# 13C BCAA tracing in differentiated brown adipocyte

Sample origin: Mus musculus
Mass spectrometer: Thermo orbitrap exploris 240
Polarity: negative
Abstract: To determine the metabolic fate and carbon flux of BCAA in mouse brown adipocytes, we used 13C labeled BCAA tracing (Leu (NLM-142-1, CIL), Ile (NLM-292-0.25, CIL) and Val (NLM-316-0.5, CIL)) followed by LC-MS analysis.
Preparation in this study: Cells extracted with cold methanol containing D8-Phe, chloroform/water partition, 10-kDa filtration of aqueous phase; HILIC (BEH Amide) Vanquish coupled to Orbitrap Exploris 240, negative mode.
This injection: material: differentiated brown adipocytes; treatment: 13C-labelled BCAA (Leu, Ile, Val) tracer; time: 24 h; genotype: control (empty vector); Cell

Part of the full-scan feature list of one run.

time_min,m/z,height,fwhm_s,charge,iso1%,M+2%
3.30,116.0040,4.2e5,13,-,-,-
3.30,303.0836,2.5e5,8,-,-,-
3.30,130.8893,2.2e5,23,-,-,-
3.30,369.0606,1.9e5,6,-,-,-
3.30,284.0465,1.3e5,7,-,-,-
3.30,328.0789,8.9e4,4,-,-,-
3.32,118.0010,2.8e5,12,-,-,-
3.32,294.0501,9.4e4,5,-,-,-
3.32,342.4994,7.8e4,8,-,-,-
3.33,509.2887,7.7e5,3,1,27,-
3.33,203.0743,3.7e5,9,-,-,-
3.33,341.0729,2.0e5,9,-,-,-
3.33,97.9650,1.9e5,15,-,-,-
3.33,217.1290,1.8e5,5,-,-,-
3.33,282.0337,1.6e5,7,-,-,-
3.33,200.9318,1.2e5,7,-,-,-
3.33,343.0702,9.9e4,9,-,-,-
3.33,226.0047,8.6e4,11,-,-,-
3.33,201.0708,8.0e4,8,-,-,-
3.33,132.8864,8.0e4,18,-,-,-
3.34,280.0369,5.9e5,7,-,-,-
3.34,203.0854,2.4e5,8,-,-,-
3.34,203.0865,2.3e5,8,-,-,-
3.34,171.0043,1.6e5,13,-,-,-
3.34,303.9799,1.6e5,22,-,-,-
3.34,171.8319,1.4e5,13,-,-,-
3.34,127.0152,8.4e4,9,-,-,-
3.34,661.3297,7.9e4,5,-,-,-
3.34,200.0565,7.4e4,6,-,-,-
3.36,100.0040,1.0e6,8,1,4,-
3.36,838.0068,3.7e5,21,-,-,-
3.36,695.3332,2.4e5,22,-,-,-
3.36,169.0072,1.8e5,12,-,-,-
3.36,281.0259,1.6e5,8,-,-,-
3.36,222.0105,1.4e5,11,-,-,-
3.36,287.0905,1.3e5,10,-,-,-
3.36,460.9923,1.1e5,14,-,-,-
3.36,296.1270,1.0e5,5,-,-,-
3.36,173.8290,8.8e4,11,-,-,-
3.37,225.0981,7.5e5,11,1,10,-
